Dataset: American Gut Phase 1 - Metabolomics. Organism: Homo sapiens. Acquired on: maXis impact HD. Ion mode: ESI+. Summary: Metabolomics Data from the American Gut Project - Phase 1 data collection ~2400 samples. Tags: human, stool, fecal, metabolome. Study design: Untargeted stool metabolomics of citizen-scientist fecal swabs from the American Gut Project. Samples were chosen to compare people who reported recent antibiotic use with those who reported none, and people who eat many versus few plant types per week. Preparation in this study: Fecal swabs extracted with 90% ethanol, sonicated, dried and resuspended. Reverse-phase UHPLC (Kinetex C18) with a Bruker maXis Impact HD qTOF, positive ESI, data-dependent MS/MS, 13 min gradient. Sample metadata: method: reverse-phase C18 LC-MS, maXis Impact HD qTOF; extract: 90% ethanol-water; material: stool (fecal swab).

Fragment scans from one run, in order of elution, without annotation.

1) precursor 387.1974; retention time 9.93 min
387.1957 (100), 385.2568 (25), 341.2036 (15), 385.2248 (15), 367.3459 (8), 175.0992 (7), 195.1244 (6), 327.2622 (5), 385.4288 (5), 90.9749 (5), 371.2180 (4)

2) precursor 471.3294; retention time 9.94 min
471.3310 (100), 455.8889 (10), 121.0167 (8), 254.1439 (8), 137.0548 (7), 133.0758 (6), 171.1337 (6), 347.0321 (6), 463.2556 (6), 204.1255 (6), 265.2197 (6), 98.9846 (5), 468.3260 (5), 354.2567 (5)

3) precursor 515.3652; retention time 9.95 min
84.0439 (100), 98.9837 (94), 469.3171 (58), 512.4736 (29), 437.3758 (28), 208.8854 (28), 331.1699 (28), 84.0257 (27), 139.0678 (27), 229.2182 (27), 512.3799 (27), 456.1186 (24), 295.2275 (23), 89.0578 (22)

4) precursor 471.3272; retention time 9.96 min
471.3259 (100), 98.9751 (12), 80.9482 (11), 469.3343 (11), 301.0934 (10), 326.2825 (9), 451.3530 (9), 468.5469 (9), 243.1212 (7), 468.4057 (6), 304.9813 (6), 387.9901 (5), 469.4144 (5)

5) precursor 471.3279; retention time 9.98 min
471.3309 (100), 469.2739 (12), 469.3496 (11), 178.1217 (8), 98.9805 (8), 244.2823 (8), 229.2167 (8), 148.1179 (7), 401.0104 (7), 133.0870 (7), 468.3306 (7), 135.1166 (7), 451.3661 (7), 287.8068 (6)

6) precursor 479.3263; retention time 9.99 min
479.3231 (100), 98.9834 (59), 435.3642 (23), 116.9913 (14), 437.8144 (8), 436.3636 (8), 113.1285 (7), 477.1661 (7), 477.4110 (6), 142.9480 (6), 116.0714 (5), 401.0002 (5), 177.1146 (5), 197.1894 (5)

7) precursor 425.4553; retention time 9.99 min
425.4507 (100), 90.9776 (79), 340.3661 (51), 423.1909 (51), 299.1034 (45), 191.0629 (42), 256.2606 (35), 187.1426 (31), 423.1544 (24)

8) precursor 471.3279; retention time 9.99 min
471.3294 (100), 469.3146 (13), 468.5417 (10), 164.1101 (10), 468.8215 (9), 75.0317 (9), 456.3358 (8), 177.1599 (8), 159.1234 (7), 427.2658 (7), 428.9467 (6), 217.1756 (6), 339.1588 (6), 469.2756 (6)

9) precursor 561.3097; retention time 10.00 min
559.3810 (100), 124.0869 (18), 559.5253 (12), 515.3339 (12), 282.2771 (9), 310.3159 (8), 264.2603 (7), 427.8896 (6), 271.1746 (5), 262.2556 (5), 251.1540 (5), 124.1150 (4), 243.3039 (4), 125.0819 (4)

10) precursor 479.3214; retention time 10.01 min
98.9825 (100), 479.3264 (89), 311.1393 (26), 267.1776 (26), 435.3535 (16), 312.1394 (10), 116.9923 (9), 421.1810 (7), 301.1388 (7), 130.0631 (7), 285.1851 (6), 435.3206 (6), 476.9425 (6), 465.3714 (5)

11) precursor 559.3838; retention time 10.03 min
559.3845 (100), 87.0433 (16), 124.0808 (13), 515.3246 (8), 265.1670 (7), 516.3192 (6), 533.3742 (5), 345.3297 (5), 124.0410 (5), 151.0480 (4), 556.3733 (4), 98.9840 (4), 311.2376 (4), 203.1299 (4)

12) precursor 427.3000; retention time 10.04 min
427.3021 (100), 84.0423 (14), 151.0764 (12), 424.4836 (9), 170.1517 (7), 425.3598 (7), 188.9511 (6), 425.4511 (5)

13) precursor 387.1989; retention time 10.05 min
387.2009 (100), 341.1875 (19), 385.2524 (16), 371.2239 (8), 161.0899 (7), 175.0959 (7), 385.1736 (7), 339.3249 (5), 269.0025 (5), 345.3305 (5), 283.1527 (4), 341.1369 (4), 271.1416 (3), 385.2160 (3)

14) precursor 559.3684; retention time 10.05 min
87.0446 (100), 556.3699 (63), 117.0899 (62), 124.0870 (46), 133.0869 (46), 347.6635 (29), 468.0021 (29), 203.1338 (28), 557.3370 (27), 457.2655 (24), 514.3856 (23), 157.1138 (22), 254.1815 (22), 515.3195 (22)

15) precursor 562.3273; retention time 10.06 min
559.3798 (100), 559.5164 (49), 560.3889 (49), 562.3297 (47), 282.2845 (23), 310.3059 (18), 560.5286 (14), 559.3015 (11), 517.3240 (10), 515.3154 (8), 264.2820 (7), 496.7850 (7), 233.1737 (7), 117.0910 (6)

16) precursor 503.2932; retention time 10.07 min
457.2685 (100), 501.3486 (65), 501.2971 (47), 153.0795 (36), 109.0982 (33), 80.9471 (31), 500.3693 (30), 260.1349 (28), 415.2265 (26), 501.4064 (26), 218.1049 (26), 451.4480 (25), 485.3329 (24), 179.0549 (22)

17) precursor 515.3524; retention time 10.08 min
515.3518 (100), 512.2911 (8), 84.0415 (8), 320.7824 (7), 233.0359 (6), 94.0399 (6), 229.2123 (6), 435.3510 (6), 457.3497 (6), 246.1299 (5), 255.1327 (5), 512.5104 (5), 178.9566 (5), 469.3096 (5)

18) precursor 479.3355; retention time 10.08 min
98.9852 (100), 267.1790 (29), 476.2508 (20), 347.1714 (19), 303.1969 (18), 177.1124 (17), 359.2178 (17), 301.2846 (16), 285.1772 (14), 267.1326 (14), 465.4095 (14), 142.9501 (13), 436.3658 (13), 124.9363 (12)

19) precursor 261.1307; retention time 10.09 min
261.1339 (100), 187.1083 (7), 90.9779 (5)

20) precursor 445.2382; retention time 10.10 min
445.2405 (100), 443.3349 (34), 443.2878 (17), 399.2397 (12), 276.1386 (10), 205.9537 (9), 400.2430 (9), 443.1317 (6), 87.0415 (5), 359.0318 (5), 243.1238 (4), 196.8077 (4), 443.3937 (4), 406.9915 (4)

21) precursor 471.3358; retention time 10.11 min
471.3301 (100), 468.3824 (7), 427.2439 (7), 469.2572 (6), 469.4133 (5), 131.1056 (5), 145.1000 (5), 469.3109 (5), 351.1481 (4), 263.1218 (4), 98.9865 (4), 405.9471 (4), 469.4670 (4), 433.4125 (3)

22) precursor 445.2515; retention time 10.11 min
443.3319 (100), 443.2971 (62), 399.2387 (51), 195.1207 (28), 442.3610 (23), 221.1539 (22), 183.0665 (18), 400.2628 (18)

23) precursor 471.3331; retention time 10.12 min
471.3273 (100), 469.3256 (9), 312.1862 (6), 387.3920 (6), 253.0985 (5), 425.3435 (5), 469.5170 (4), 261.1708 (4), 252.2262 (4), 273.2312 (4), 395.4250 (4), 230.2511 (4), 468.4742 (4), 350.1705 (4)

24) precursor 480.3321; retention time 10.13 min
480.3342 (100), 98.9840 (44), 116.9957 (41), 124.9401 (33), 436.3742 (21), 478.5146 (18), 223.1224 (17), 269.1868 (17), 311.1407 (17), 435.3222 (16), 435.3520 (14), 445.2551 (14), 243.1399 (13), 434.4041 (12)

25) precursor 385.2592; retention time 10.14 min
385.2632 (100), 383.2857 (48), 109.0269 (19), 312.3256 (18), 338.3456 (17), 240.1115 (16), 383.2008 (16), 161.1302 (14), 227.0805 (14), 339.3440 (14), 342.1965 (13), 383.2327 (12)

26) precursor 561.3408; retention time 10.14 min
559.3790 (100), 559.5140 (16), 124.0845 (11), 457.2936 (10), 515.3178 (9), 310.3074 (8), 331.1709 (7), 515.2784 (7), 509.9061 (6), 117.0948 (6), 445.2641 (6), 264.2669 (5), 262.2551 (5), 559.2980 (5)

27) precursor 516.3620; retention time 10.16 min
516.3597 (100), 84.0431 (33), 98.9881 (26), 485.4478 (15), 302.1692 (15), 513.3455 (13), 455.9664 (12), 83.0859 (12), 217.8951 (12), 469.3047 (12), 479.3289 (11), 346.9933 (10), 481.9944 (10), 514.3558 (10)

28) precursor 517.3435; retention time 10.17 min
515.3537 (100), 98.9838 (11), 479.3223 (10), 84.0399 (8), 409.0172 (7), 311.1076 (7), 90.9781 (5), 435.3569 (5), 80.9460 (4), 497.8321 (4)

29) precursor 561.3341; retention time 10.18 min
559.3804 (100), 559.5178 (17), 310.3121 (10), 282.2801 (10), 515.3307 (8), 299.3061 (6), 516.3217 (5), 311.3064 (5), 125.0877 (5)

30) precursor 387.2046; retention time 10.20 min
387.2006 (100), 385.2573 (20), 385.2887 (13), 341.1957 (12), 339.3425 (6), 137.1349 (6), 342.1950 (5), 385.1700 (4), 220.1822 (4), 299.2041 (4), 283.1523 (4), 353.1810 (4), 341.1164 (4), 370.3266 (3)

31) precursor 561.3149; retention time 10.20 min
559.3785 (100), 561.3204 (97), 559.5091 (23), 282.2806 (16), 299.3072 (11), 537.3687 (7), 310.3138 (6), 123.1149 (5), 558.9958 (5), 240.9800 (5), 516.3285 (5), 255.1275 (5), 242.1056 (4), 457.3438 (4)

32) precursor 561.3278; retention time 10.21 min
559.3821 (100), 561.3262 (72), 124.0873 (20), 515.3182 (17), 559.5104 (12), 559.4726 (9), 282.2781 (5), 479.3251 (5), 310.3096 (5), 559.2524 (4), 473.2716 (4)

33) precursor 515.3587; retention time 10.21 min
515.3569 (100), 99.0814 (7), 98.9826 (7), 513.2740 (5), 435.9705 (5), 115.0752 (5), 473.9582 (4), 304.9830 (4), 427.2718 (4), 326.8144 (4), 411.2169 (4), 256.2670 (3), 333.2819 (3), 411.2637 (3)

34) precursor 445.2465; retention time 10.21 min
445.2421 (100), 443.3382 (29), 341.1912 (11), 399.2292 (10), 400.2418 (8), 443.2941 (8), 443.1856 (8), 443.3898 (8), 166.0481 (6), 275.1582 (6), 401.2007 (6), 202.9635 (6), 431.2662 (4), 227.0707 (4)

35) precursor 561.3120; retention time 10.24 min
561.3202 (100), 559.3821 (81), 559.5137 (25), 310.3151 (19), 515.3240 (16), 516.3422 (10), 457.2758 (8), 263.2417 (6), 282.2866 (6), 245.2284 (6), 235.1724 (5), 479.3160 (5), 558.3064 (5), 139.0727 (5)

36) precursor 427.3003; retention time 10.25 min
427.3018 (100), 258.8802 (20), 167.0659 (9), 425.2121 (8), 138.9652 (7), 255.0355 (6), 283.1462 (6), 383.2177 (5), 221.0958 (5), 204.1058 (5), 245.1405 (4)

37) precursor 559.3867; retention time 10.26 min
559.3854 (100), 124.0870 (18), 515.3175 (11), 300.0773 (10), 371.2501 (8), 527.4774 (8), 540.3772 (7), 557.3931 (7), 263.2283 (6), 401.1273 (6), 516.3208 (5), 95.0856 (5), 98.9840 (5), 238.1459 (5)

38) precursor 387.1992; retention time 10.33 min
387.2000 (100), 385.2506 (17), 341.1973 (8), 370.2858 (8), 87.9396 (6), 343.9949 (6), 283.1590 (6), 299.1524 (5), 342.1947 (5), 385.3645 (4), 304.9710 (4), 371.2257 (4), 384.9833 (3)

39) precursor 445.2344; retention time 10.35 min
445.2377 (100), 443.3041 (22), 399.2373 (15), 390.6987 (7), 341.1979 (7), 443.2552 (6), 280.0783 (5), 352.6722 (4), 300.0016 (4), 96.0889 (4), 361.1834 (4), 310.0731 (4), 390.2517 (4), 391.2027 (3)

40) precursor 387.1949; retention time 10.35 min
387.1956 (100), 385.2538 (22), 385.2758 (21), 341.1911 (11), 385.2250 (9), 199.0533 (7), 207.0917 (5), 385.1812 (4)

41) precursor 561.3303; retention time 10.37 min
561.3285 (100), 559.3817 (86), 559.5161 (38), 515.3174 (11), 516.3167 (11), 558.3814 (9), 310.3091 (9), 124.0873 (6), 344.9617 (5), 559.2813 (5), 125.0939 (4), 169.1166 (4), 264.2423 (4), 558.4214 (4)

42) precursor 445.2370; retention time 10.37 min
445.2405 (100), 400.2411 (16), 443.2981 (16), 399.2341 (13), 341.1980 (9), 353.1876 (7), 443.4130 (5), 355.1793 (5), 378.7101 (5), 391.2100 (5), 389.7146 (4), 420.0905 (4), 360.4440 (4)

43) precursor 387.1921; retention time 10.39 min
385.2528 (100), 341.1915 (55), 304.9532 (19), 228.9788 (17), 270.1415 (15), 320.1947 (14), 385.2942 (14), 295.1816 (12), 197.1179 (10), 161.0678 (9)

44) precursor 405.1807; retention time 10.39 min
119.0831 (100)

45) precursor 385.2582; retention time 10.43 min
385.2582 (100), 341.1919 (76), 383.2796 (60), 281.1047 (25), 295.3404 (20), 383.1274 (19), 321.3197 (15), 367.2860 (15), 163.0782 (14), 283.1471 (14), 288.8831 (12), 383.1956 (10)

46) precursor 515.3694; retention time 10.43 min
512.5104 (100), 378.3229 (63), 285.0995 (59), 133.0828 (53), 513.3362 (53), 279.2277 (51), 99.0785 (47), 179.0921 (47), 407.9474 (44), 99.1366 (41), 98.9870 (37), 513.4836 (29)

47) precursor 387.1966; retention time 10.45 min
387.1994 (100), 385.2527 (33), 341.1958 (24), 315.3437 (6), 76.9274 (4), 371.2185 (4), 147.0758 (4), 385.1844 (3)

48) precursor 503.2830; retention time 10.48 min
503.2823 (100), 501.3777 (10), 457.2740 (7), 501.3197 (6), 401.2564 (5), 499.3143 (5), 459.2379 (5), 395.9313 (4), 142.0575 (4), 335.2198 (4), 241.1027 (3), 399.3499 (3), 286.3176 (3), 399.2274 (3)

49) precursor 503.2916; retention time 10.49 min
457.2808 (100), 501.3847 (82), 165.0996 (58), 487.6853 (53), 132.0755 (47), 412.9414 (46), 227.0882 (45), 200.0154 (42), 501.3486 (39), 399.2307 (36), 501.2885 (36), 139.9606 (34), 447.2812 (34), 501.2404 (30)

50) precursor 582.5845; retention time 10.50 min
537.5339 (100), 282.2787 (60), 538.5399 (46), 300.3128 (36), 87.0427 (21), 299.3068 (19), 281.2921 (17), 299.2852 (13), 284.2853 (12), 283.2902 (11), 254.2433 (10), 479.4648 (10), 497.3782 (10), 81.0291 (10)
